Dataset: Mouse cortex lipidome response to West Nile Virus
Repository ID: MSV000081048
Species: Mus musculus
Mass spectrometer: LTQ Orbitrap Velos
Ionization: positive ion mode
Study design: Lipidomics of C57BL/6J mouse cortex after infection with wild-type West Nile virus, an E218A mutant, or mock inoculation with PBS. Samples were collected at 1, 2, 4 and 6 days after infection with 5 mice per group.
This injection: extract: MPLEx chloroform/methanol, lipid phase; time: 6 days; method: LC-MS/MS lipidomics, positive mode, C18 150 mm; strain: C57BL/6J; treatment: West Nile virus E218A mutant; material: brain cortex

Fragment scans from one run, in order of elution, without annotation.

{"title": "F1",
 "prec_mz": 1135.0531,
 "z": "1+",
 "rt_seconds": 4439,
 "peaks": [[1079.0503,100.0],[1117.3394,71.6],[665.5287,40.1],[1118.3170,24.0],[327.3304,20.9],[1111.2102,19.0],[624.7513,18.7],[1078.0494,18.4],[847.9160,18.3],[864.7463,17.4],[273.2253,17.0],[654.4283,16.0],[518.3287,16.0],[1074.8141,13.9]]}

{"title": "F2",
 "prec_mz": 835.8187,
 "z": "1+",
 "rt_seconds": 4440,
 "peaks": [[184.1062,100.0],[817.6946,99.9],[776.7848,42.0],[818.6400,41.1],[793.3176,29.8],[737.8219,29.4],[503.4843,24.1],[819.8711,21.8],[794.8997,20.1],[654.8612,19.2],[806.0767,17.5],[812.3210,15.2],[777.4646,14.6],[689.7029,14.6]]}

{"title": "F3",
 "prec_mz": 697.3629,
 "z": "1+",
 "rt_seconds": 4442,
 "peaks": [[323.2877,100.0],[679.7739,96.1],[680.4771,88.8],[599.7276,60.4],[311.3442,57.5],[678.7823,41.7],[340.0117,33.4],[637.6187,18.5],[640.3868,16.5],[440.3894,13.8],[623.4836,11.8],[267.1040,11.0],[615.6424,10.8],[295.2755,10.0]]}

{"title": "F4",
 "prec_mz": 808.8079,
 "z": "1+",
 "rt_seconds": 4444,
 "peaks": [[424.3889,100.0],[452.4769,98.2],[480.4675,90.4],[423.4510,79.3],[395.3746,75.5],[451.4662,60.2],[367.4290,59.3],[479.5365,58.3],[508.5949,57.7],[396.4382,57.6],[368.3300,57.4],[507.6011,43.8],[339.3236,28.4],[466.4721,18.3]]}

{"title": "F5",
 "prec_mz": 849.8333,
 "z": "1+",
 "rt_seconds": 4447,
 "peaks": [[555.4529,100.0],[813.9685,90.6],[832.9120,78.4],[831.6201,69.5],[791.8634,67.1],[643.2134,61.1],[332.2825,50.1],[824.0367,42.2],[419.6835,40.3],[531.3040,38.0],[510.4543,35.6],[551.6620,33.1],[597.8564,33.0],[673.6395,31.0]]}

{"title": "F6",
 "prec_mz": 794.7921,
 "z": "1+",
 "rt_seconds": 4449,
 "peaks": [[614.6976,100.0],[653.7772,76.7],[632.7246,62.0],[776.7205,46.3],[264.1682,41.3],[616.7145,24.1],[651.6013,14.6],[510.5318,11.9],[701.2462,11.5],[527.2866,10.4],[455.3421,10.1],[664.7944,9.9],[663.6062,9.5],[607.4586,9.4]]}

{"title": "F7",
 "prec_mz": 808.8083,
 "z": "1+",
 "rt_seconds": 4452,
 "peaks": [[507.5490,100.0],[451.4677,89.2],[628.6453,80.8],[749.5613,66.1],[423.5159,62.2],[339.3286,61.5],[184.0404,58.8],[535.6464,56.0],[479.5352,48.9],[395.4237,29.8],[493.7002,25.9],[465.4434,24.4],[646.7010,23.3],[711.0123,22.8]]}

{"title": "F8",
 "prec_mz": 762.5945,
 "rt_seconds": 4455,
 "peaks": [[183.9227,100.0],[745.8386,15.6],[744.8635,8.6],[184.9422,7.4],[719.5542,2.6],[378.2276,2.4],[663.4614,2.3],[524.4716,2.2],[727.3578,2.0]]}

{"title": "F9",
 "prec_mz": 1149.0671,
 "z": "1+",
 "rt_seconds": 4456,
 "peaks": [[1130.7185,100.0],[791.6346,93.6],[1131.3479,82.1],[1103.1700,71.7],[814.5900,64.7],[1021.1531,59.7],[423.5186,54.6],[1109.3862,54.0],[847.8525,38.6],[1104.0576,36.2],[1132.0394,36.2],[235.9485,33.5],[1013.5148,31.4],[779.9286,22.5]]}

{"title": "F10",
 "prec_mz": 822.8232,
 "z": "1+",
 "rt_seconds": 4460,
 "peaks": [[452.4840,100.0],[382.3977,84.8],[479.5872,67.4],[353.4142,66.9],[354.3944,57.8],[437.4738,48.0],[494.5320,48.0],[451.5405,43.5],[536.5904,40.4],[396.4649,37.3],[806.8297,33.0],[368.4447,32.9],[466.5377,28.3],[423.4379,25.4]]}

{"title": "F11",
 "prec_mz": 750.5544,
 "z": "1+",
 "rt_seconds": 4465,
 "peaks": [[390.2652,100.0],[609.5925,88.6],[732.7772,54.1],[364.2839,45.5],[365.3154,25.1],[387.3864,16.1],[386.2988,12.5],[733.7709,11.6],[707.4688,11.1],[366.3380,10.9],[608.6973,10.3],[484.4193,7.7],[361.2411,6.0],[692.4342,5.4]]}

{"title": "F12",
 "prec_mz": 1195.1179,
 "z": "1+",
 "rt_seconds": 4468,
 "peaks": [[1195.1035,100.0],[1177.0707,30.1],[1178.0183,21.7],[837.8927,7.0],[1096.2888,6.0],[955.8781,5.9],[327.2217,5.8],[841.4611,5.4],[795.6315,4.9],[1149.2997,4.8],[551.8791,4.8],[964.4622,4.7],[1042.3488,4.6],[1147.5345,4.4]]}

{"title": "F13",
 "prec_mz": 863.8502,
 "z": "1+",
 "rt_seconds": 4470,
 "peaks": [[845.8705,100.0],[846.8778,94.1],[564.8085,51.0],[855.7131,36.8],[648.5494,36.2],[609.3681,31.3],[728.7588,31.0],[767.8240,29.8],[779.8856,27.2],[529.4056,25.9],[712.2916,24.0],[775.5210,22.9],[805.4661,22.9],[803.8749,22.0]]}

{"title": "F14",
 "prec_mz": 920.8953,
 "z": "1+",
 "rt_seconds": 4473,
 "peaks": [[883.0033,100.0],[884.8821,54.3],[902.7014,50.3],[668.4699,48.1],[903.5575,47.4],[862.8223,44.5],[860.5930,43.9],[864.9093,31.4],[638.5909,27.5],[912.5685,19.6],[821.2068,19.5],[781.6697,18.2],[593.4680,17.2],[835.6920,17.0]]}

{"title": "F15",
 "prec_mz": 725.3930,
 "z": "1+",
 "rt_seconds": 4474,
 "peaks": [[351.3579,100.0],[708.2294,75.6],[364.2622,38.6],[333.3799,30.3],[339.9067,28.2],[365.3447,24.1],[627.6600,23.2],[706.9364,20.9],[584.4165,10.9],[690.0095,10.0],[605.7712,9.1],[708.8729,8.2],[361.3420,7.7],[341.1027,7.0]]}

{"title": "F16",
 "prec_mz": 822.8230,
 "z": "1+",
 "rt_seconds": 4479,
 "peaks": [[563.7726,100.0],[804.8586,98.5],[805.6837,63.2],[777.0018,59.0],[577.5640,54.3],[509.5348,51.1],[556.7025,44.4],[695.8490,37.4],[309.1136,35.0],[465.5121,34.3],[636.4935,34.3],[325.1580,34.1],[720.6328,33.7],[724.8165,33.2]]}

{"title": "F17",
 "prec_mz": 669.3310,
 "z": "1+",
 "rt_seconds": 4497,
 "peaks": [[652.4225,100.0],[295.3415,68.7],[651.6253,60.6],[340.0052,35.7],[277.2619,11.7],[283.2928,10.0],[312.3100,9.0],[311.1530,8.1],[609.3994,8.0],[611.1729,5.1],[640.8445,5.1],[284.3552,5.0],[624.1790,4.6],[593.4315,4.5]]}

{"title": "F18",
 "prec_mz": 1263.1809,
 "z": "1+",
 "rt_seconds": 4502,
 "peaks": [[1245.5222,100.0],[1246.3358,61.0],[1219.7184,49.1],[1222.2065,28.5],[1227.4392,26.2],[1205.3854,23.7],[453.3555,19.4],[1217.4564,18.7],[341.3521,18.6],[611.4832,12.2],[1090.0684,12.2],[271.3405,10.2],[1232.7499,10.2],[654.3741,9.1]]}

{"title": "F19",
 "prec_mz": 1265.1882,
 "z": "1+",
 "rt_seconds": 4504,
 "peaks": [[1248.2113,100.0],[1247.2823,32.0],[1177.2598,20.2],[900.2178,16.9],[893.8298,14.7],[495.6058,14.5],[1024.2211,13.6],[1036.0404,12.0],[1098.2128,11.4],[1207.1260,11.0],[371.4097,10.5],[1246.1542,10.4],[481.3569,10.3],[493.3430,8.8]]}

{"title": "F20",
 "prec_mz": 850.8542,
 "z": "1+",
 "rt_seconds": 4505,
 "peaks": [[507.5729,100.0],[382.3146,58.1],[536.7272,54.4],[833.8851,49.3],[522.5808,49.0],[834.8135,46.6],[508.6671,45.5],[493.5544,44.4],[535.6279,41.7],[395.3191,40.7],[793.7848,39.1],[452.4637,36.8],[552.5311,36.4],[578.5844,34.1]]}

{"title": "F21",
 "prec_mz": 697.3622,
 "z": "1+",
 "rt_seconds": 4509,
 "peaks": [[680.1596,100.0],[323.3506,66.1],[340.0312,12.9],[599.5598,11.4],[311.2937,11.2],[678.8980,6.0],[637.1758,4.5],[577.4445,4.4],[681.0500,4.2],[356.2537,3.2],[669.1295,3.1],[596.3147,3.1],[678.1042,2.8],[305.3135,2.8]]}

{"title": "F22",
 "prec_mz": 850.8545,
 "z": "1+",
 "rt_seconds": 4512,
 "peaks": [[577.6039,100.0],[535.6384,93.8],[834.0936,52.2],[479.5773,43.9],[551.5052,42.1],[521.5280,40.9],[549.6537,38.3],[353.3190,31.6],[792.6781,29.5],[755.6500,23.7],[409.3621,21.4],[367.4097,21.1],[651.5817,20.7],[437.5136,20.3]]}

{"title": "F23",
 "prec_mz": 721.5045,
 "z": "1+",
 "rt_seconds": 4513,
 "peaks": [[704.6660,100.0],[703.5496,99.0],[606.7208,32.8],[580.6957,27.7],[184.1356,25.7],[661.5533,13.7],[694.7305,12.7],[712.6572,12.0],[647.5594,12.0],[552.7498,9.9],[677.9701,9.3],[537.7861,9.2],[612.0800,8.7],[662.2944,8.4]]}

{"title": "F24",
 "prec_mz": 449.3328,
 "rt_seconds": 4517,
 "peaks": [[431.3419,100.0],[141.1684,28.9],[291.1026,24.8],[290.2948,23.9],[389.2205,21.4],[432.2861,15.5],[309.2280,11.9],[308.1174,11.5],[407.3666,10.4],[390.0862,7.6],[405.4725,6.6],[347.3241,6.4],[359.3568,6.3],[97.1037,6.2]]}

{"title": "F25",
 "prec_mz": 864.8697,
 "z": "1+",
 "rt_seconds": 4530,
 "peaks": [[807.3706,100.0],[848.7893,93.6],[847.6571,67.3],[564.8595,62.1],[424.4725,59.5],[396.2847,58.4],[536.7600,56.2],[479.7422,53.3],[535.4915,51.1],[436.6681,39.1],[734.8511,38.6],[382.4234,37.3],[494.5042,37.2],[508.6729,34.5]]}

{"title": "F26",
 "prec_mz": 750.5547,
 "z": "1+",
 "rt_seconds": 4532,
 "peaks": [[609.6387,100.0],[390.2336,93.2],[732.6519,64.1],[364.3179,60.3],[365.3559,46.1],[361.3673,39.9],[387.2524,38.2],[366.2756,25.9],[386.3275,25.7],[733.9138,23.2],[707.8110,15.1],[385.4190,12.0],[412.1333,10.2],[731.8514,9.6]]}

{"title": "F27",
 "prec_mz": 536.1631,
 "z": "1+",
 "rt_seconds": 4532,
 "peaks": [[299.0608,100.0],[281.0502,78.1],[149.0444,59.1],[415.0347,47.1],[344.9752,24.7],[167.0549,15.3],[359.0271,14.5],[221.0834,14.1],[223.0628,9.3],[341.0161,8.9],[239.0950,4.7],[326.9637,4.4],[476.8718,2.9],[225.0428,2.8]]}

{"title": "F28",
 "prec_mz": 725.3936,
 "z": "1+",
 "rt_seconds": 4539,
 "peaks": [[351.4187,100.0],[627.5497,66.9],[708.5133,53.1],[364.2015,47.5],[707.6998,39.8],[333.1900,29.2],[365.2662,27.0],[706.7505,25.2],[361.2745,21.1],[339.9907,18.7],[665.4489,16.6],[680.7709,13.3],[681.5387,12.2],[666.5771,12.0]]}

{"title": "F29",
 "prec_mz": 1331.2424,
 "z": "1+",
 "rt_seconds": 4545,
 "peaks": [[1315.3950,100.0],[1314.6715,12.2],[1159.2897,8.5],[1205.3683,5.8],[885.8075,4.9],[327.3795,4.6],[489.6623,4.4],[423.3267,4.0],[620.5784,3.9],[436.5114,3.7],[766.8094,3.6],[887.4160,3.6],[1163.3842,3.6],[1027.1542,3.5]]}

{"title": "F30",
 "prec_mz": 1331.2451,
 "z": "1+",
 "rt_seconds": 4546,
 "peaks": [[1313.6136,100.0],[1314.3898,92.4],[993.9319,63.5],[381.8008,51.2],[637.5989,48.8],[873.7396,46.5],[1146.0306,41.2],[1295.3815,34.8],[475.5307,33.9],[575.6829,32.9],[1272.2635,32.7],[344.0208,29.8],[461.5313,25.6],[986.4991,20.9]]}

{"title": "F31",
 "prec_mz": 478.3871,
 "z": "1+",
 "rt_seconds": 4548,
 "peaks": [[460.3152,100.0],[461.3517,45.3],[433.3899,30.1],[420.0960,24.1],[418.3336,22.3],[469.5204,18.5],[393.6548,13.0],[443.2435,12.8],[364.2481,9.5],[378.6942,8.1],[442.3777,7.3],[391.2701,7.1],[397.2032,6.5],[450.4565,6.3]]}

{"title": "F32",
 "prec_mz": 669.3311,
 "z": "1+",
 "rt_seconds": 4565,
 "peaks": [[652.1565,100.0],[295.2983,98.0],[340.0006,25.0],[311.2505,17.4],[650.6984,15.6],[283.2342,7.7],[523.5493,7.3],[634.5511,5.8],[611.3552,5.2],[277.2933,5.2],[609.4842,5.2],[652.7819,4.8],[556.0438,4.7],[312.1337,4.5]]}

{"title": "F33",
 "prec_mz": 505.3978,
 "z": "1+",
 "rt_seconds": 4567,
 "peaks": [[487.4243,100.0],[488.4238,43.6],[445.4745,15.7],[478.4061,12.8],[469.8605,10.4],[460.2730,9.7],[281.1956,8.4],[447.1653,7.6],[431.3773,6.7],[372.3279,5.9],[349.3075,5.2],[430.3510,5.2],[287.1694,4.6],[477.1959,4.0]]}

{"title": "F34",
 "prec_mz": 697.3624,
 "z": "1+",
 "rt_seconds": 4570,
 "peaks": [[680.2737,100.0],[323.3283,70.8],[599.5813,44.2],[679.1449,42.1],[340.0231,29.5],[305.2833,21.4],[311.3213,16.9],[577.6517,12.5],[637.5574,8.7],[573.5371,5.2],[681.2408,4.5],[465.3528,4.3],[609.3376,4.1],[600.6673,4.0]]}

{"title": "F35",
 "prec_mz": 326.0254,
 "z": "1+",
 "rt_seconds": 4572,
 "peaks": [[266.0381,100.0],[267.0680,45.7],[308.3290,27.2],[309.2504,17.5],[307.1479,10.0],[289.8634,9.1],[284.3129,6.8],[280.2722,6.2],[291.2476,5.0],[297.7513,4.4],[123.0558,3.6],[137.1209,3.3],[241.2325,3.2],[153.9048,3.2]]}

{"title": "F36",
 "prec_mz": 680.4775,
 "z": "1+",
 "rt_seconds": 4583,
 "peaks": [[662.5349,100.0],[663.4673,47.8],[624.5233,38.6],[608.4095,10.8],[620.5374,10.6],[645.6769,8.5],[635.5080,8.3],[486.9805,8.1],[622.5125,7.9],[441.1887,6.1],[568.4818,5.7],[603.1012,4.7],[593.5615,4.7],[664.6412,4.1]]}

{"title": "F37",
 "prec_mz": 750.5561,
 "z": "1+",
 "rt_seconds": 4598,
 "peaks": [[390.2577,100.0],[609.5623,97.5],[732.6768,52.3],[365.3563,43.5],[364.2755,41.1],[366.3200,19.7],[387.2418,15.3],[707.4801,13.2],[361.2787,11.7],[733.7476,10.6],[652.5919,10.1],[184.1285,8.6],[386.2685,8.1],[385.3342,7.7]]}

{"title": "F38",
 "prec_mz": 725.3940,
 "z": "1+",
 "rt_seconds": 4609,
 "peaks": [[351.3024,100.0],[627.6678,89.4],[708.4386,69.9],[364.2290,54.8],[365.3006,37.0],[707.6533,32.2],[706.8574,32.0],[339.9436,30.3],[333.3159,22.1],[605.6105,17.7],[681.4619,17.3],[362.3982,16.5],[361.3012,12.8],[682.6954,10.9]]}

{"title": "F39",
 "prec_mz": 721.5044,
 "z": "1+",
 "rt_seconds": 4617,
 "peaks": [[703.7098,100.0],[704.6521,75.1],[580.5773,63.5],[184.0798,53.7],[661.4216,36.9],[702.6897,35.6],[636.7689,30.1],[465.1779,29.4],[606.7410,27.6],[633.4715,22.7],[625.9449,21.3],[559.3607,21.1],[691.5321,20.7],[578.6155,18.4]]}

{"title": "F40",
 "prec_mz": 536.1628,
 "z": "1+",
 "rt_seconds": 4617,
 "peaks": [[299.0608,100.0],[281.0504,73.3],[149.0445,62.3],[415.0350,45.7],[344.9754,21.4],[359.0277,17.8],[167.0550,14.4],[221.0834,11.5],[223.0625,9.1],[341.0164,8.7],[239.0944,5.6],[326.9656,4.4],[417.8536,3.8],[225.0424,3.3]]}

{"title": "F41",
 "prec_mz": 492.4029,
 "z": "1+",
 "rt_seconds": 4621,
 "peaks": [[447.3045,100.0],[474.3288,11.0],[475.2946,7.7],[432.3671,4.6],[451.2857,2.4]]}

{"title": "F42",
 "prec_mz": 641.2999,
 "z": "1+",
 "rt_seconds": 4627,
 "peaks": [[624.2994,100.0],[623.6279,71.5],[267.2638,55.6],[283.3448,21.1],[339.9736,19.5],[622.7477,19.0],[311.3238,11.9],[555.9699,10.2],[553.4915,6.9],[312.2444,6.5],[453.8727,5.5],[355.2538,5.4],[605.4205,5.3],[491.2426,4.5]]}

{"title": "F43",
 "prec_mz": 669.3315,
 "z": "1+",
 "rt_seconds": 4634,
 "peaks": [[652.2853,100.0],[295.2779,83.2],[651.1888,31.5],[283.2792,20.2],[340.0234,18.2],[311.3588,17.8],[277.3254,10.1],[609.3577,9.4],[611.2966,7.5],[312.3502,6.2],[415.4324,6.1],[593.5911,5.6],[441.7234,5.4],[595.4867,5.4]]}

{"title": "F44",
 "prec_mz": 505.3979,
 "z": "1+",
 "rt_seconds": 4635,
 "peaks": [[487.4321,100.0],[447.3040,18.9],[488.3863,18.1],[469.4750,9.5],[445.3526,9.5],[282.9826,8.0],[347.2673,7.9],[460.2746,7.2],[417.3340,6.4],[478.0276,5.8],[357.2816,5.7],[151.1104,5.5],[431.4502,5.5],[428.4616,5.2]]}

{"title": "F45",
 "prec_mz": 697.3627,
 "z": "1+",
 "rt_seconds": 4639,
 "peaks": [[599.4979,100.0],[680.4708,99.9],[323.2351,86.4],[679.6440,44.9],[339.9895,24.8],[311.2593,18.9],[305.2368,14.4],[312.2542,9.0],[577.6198,8.8],[637.4169,7.1],[623.3263,6.5],[369.3978,6.3],[678.7330,5.9],[641.3491,5.1]]}

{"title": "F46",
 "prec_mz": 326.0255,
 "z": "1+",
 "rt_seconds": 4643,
 "peaks": [[266.9890,100.0],[266.0050,39.7],[224.9783,31.1],[223.9775,4.6],[233.0360,2.5]]}

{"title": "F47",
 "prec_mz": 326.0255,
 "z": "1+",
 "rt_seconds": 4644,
 "peaks": [[265.9807,100.0],[267.0866,41.4],[308.2848,34.5],[284.2357,10.2],[251.2007,9.5],[309.2282,8.2],[290.2247,5.1],[279.2554,3.6],[183.2005,3.3],[238.2264,2.6],[268.2888,2.6],[236.2517,2.3],[253.1567,2.0],[252.1728,2.0]]}

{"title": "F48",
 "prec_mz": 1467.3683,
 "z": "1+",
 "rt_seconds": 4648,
 "peaks": [[1451.2235,100.0],[688.6479,11.0],[1169.8884,9.2],[713.8749,9.0],[1408.1426,8.7],[983.0392,6.8],[863.7052,6.6],[1074.0273,6.5],[681.6724,6.4],[1452.3765,6.0],[1459.7660,6.0],[1427.9165,5.9],[1411.8967,5.5],[1341.6246,5.4]]}

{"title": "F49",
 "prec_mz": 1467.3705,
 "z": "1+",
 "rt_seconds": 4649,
 "peaks": [[1450.5665,100.0],[1393.0564,87.9],[1401.7322,71.0],[621.6149,53.3],[355.2770,46.7],[877.6658,45.7],[1395.0338,45.0],[737.7975,42.0],[749.9683,41.1],[965.9479,40.6],[896.7950,39.5],[886.3207,38.8],[1449.5348,37.5],[1064.1323,36.2]]}

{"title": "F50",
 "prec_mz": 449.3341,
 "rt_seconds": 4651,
 "peaks": [[431.3021,100.0],[291.2421,33.7],[391.2548,27.9],[389.2708,26.5],[290.2251,26.1],[432.1517,23.6],[141.1589,22.9],[289.3185,18.7],[142.0620,11.0],[387.3423,10.4],[413.3350,8.6],[357.0456,7.5],[404.2657,7.4],[122.8659,7.2]]}

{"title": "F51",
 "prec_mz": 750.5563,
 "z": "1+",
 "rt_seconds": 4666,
 "peaks": [[390.2716,100.0],[609.4896,65.7],[732.4473,56.2],[365.2654,33.3],[364.1967,26.7],[733.6533,21.2],[387.2996,12.6],[366.1854,11.3],[361.2632,9.0],[692.7456,8.5],[690.7137,8.2],[705.7391,8.0],[652.6207,7.4],[707.5851,7.1]]}

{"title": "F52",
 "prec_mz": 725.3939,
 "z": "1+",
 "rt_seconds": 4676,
 "peaks": [[627.6396,100.0],[351.3814,53.3],[708.4709,43.8],[707.3806,37.8],[681.6500,34.7],[364.2765,24.7],[339.9248,19.2],[682.6710,15.6],[365.3852,14.7],[626.7962,13.6],[361.3702,10.7],[605.5896,9.6],[665.3655,9.6],[362.3007,8.5]]}

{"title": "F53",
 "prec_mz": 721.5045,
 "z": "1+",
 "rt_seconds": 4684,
 "peaks": [[703.5317,100.0],[184.0838,82.1],[661.5172,63.8],[704.7042,41.1],[580.6678,38.2],[623.5160,36.9],[702.7710,29.1],[533.4421,27.0],[606.5613,19.5],[712.1133,17.8],[676.3519,17.2],[577.4245,14.3],[601.2207,13.5],[603.1552,13.1]]}

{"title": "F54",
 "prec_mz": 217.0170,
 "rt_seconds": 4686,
 "peaks": [[199.1112,100.0],[157.0699,71.4],[155.1309,40.6],[173.0886,38.2],[189.1968,17.7],[171.0112,12.7],[157.9408,11.7],[147.1721,8.0],[187.0926,2.4],[115.0483,2.4],[97.0272,2.2]]}

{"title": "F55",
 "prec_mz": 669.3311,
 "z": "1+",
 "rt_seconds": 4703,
 "peaks": [[295.3239,100.0],[652.4114,89.8],[651.5867,51.3],[283.2971,36.0],[311.2697,34.6],[609.2228,24.4],[340.0251,21.9],[277.3004,18.4],[610.3315,18.3],[650.6492,17.7],[611.0798,17.6],[571.5557,15.4],[483.4317,12.0],[550.8201,11.5]]}

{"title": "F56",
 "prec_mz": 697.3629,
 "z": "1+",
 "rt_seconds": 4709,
 "peaks": [[599.5146,100.0],[680.2937,56.5],[323.3504,50.1],[311.2311,17.7],[678.9984,16.2],[339.9700,14.3],[305.1793,9.1],[637.5334,6.0],[636.7239,5.8],[609.4056,5.0],[654.0272,4.8],[573.4952,4.8],[577.5822,4.8],[327.2654,4.3]]}

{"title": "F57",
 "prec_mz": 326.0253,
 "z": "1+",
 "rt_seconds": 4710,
 "peaks": [[266.9889,100.0],[224.9782,71.1],[266.0049,36.6],[223.9774,9.8],[233.0359,3.7],[222.9927,2.8],[153.0696,2.5]]}

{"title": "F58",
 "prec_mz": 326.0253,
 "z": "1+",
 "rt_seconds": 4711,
 "peaks": [[265.9443,100.0],[266.9386,27.9],[308.2710,18.0],[284.1265,8.0],[290.2940,7.3],[309.2403,7.1],[280.2055,4.3],[307.2177,4.3],[252.2379,3.9],[298.2684,3.8],[283.0928,3.8],[267.8683,3.6],[234.0278,3.2],[251.2834,3.1]]}

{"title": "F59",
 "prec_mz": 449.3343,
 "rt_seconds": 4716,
 "peaks": [[431.3058,100.0],[141.1238,48.4],[432.3671,36.4],[389.2967,35.1],[391.1813,24.3],[289.2005,23.0],[290.1442,22.9],[361.3494,19.9],[364.0535,16.9],[349.3124,16.4],[291.1631,16.3],[309.1723,13.6],[405.4974,13.0],[413.2204,11.9]]}

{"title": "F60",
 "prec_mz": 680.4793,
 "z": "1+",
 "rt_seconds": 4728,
 "peaks": [[662.6082,100.0],[663.5690,55.6],[604.3701,30.9],[624.4886,26.3],[620.4729,22.2],[595.2033,17.9],[568.4720,17.2],[574.4743,11.7],[636.4740,11.4],[599.6159,11.2],[592.5339,10.8],[548.3524,10.6],[639.8198,9.2],[622.4678,9.1]]}
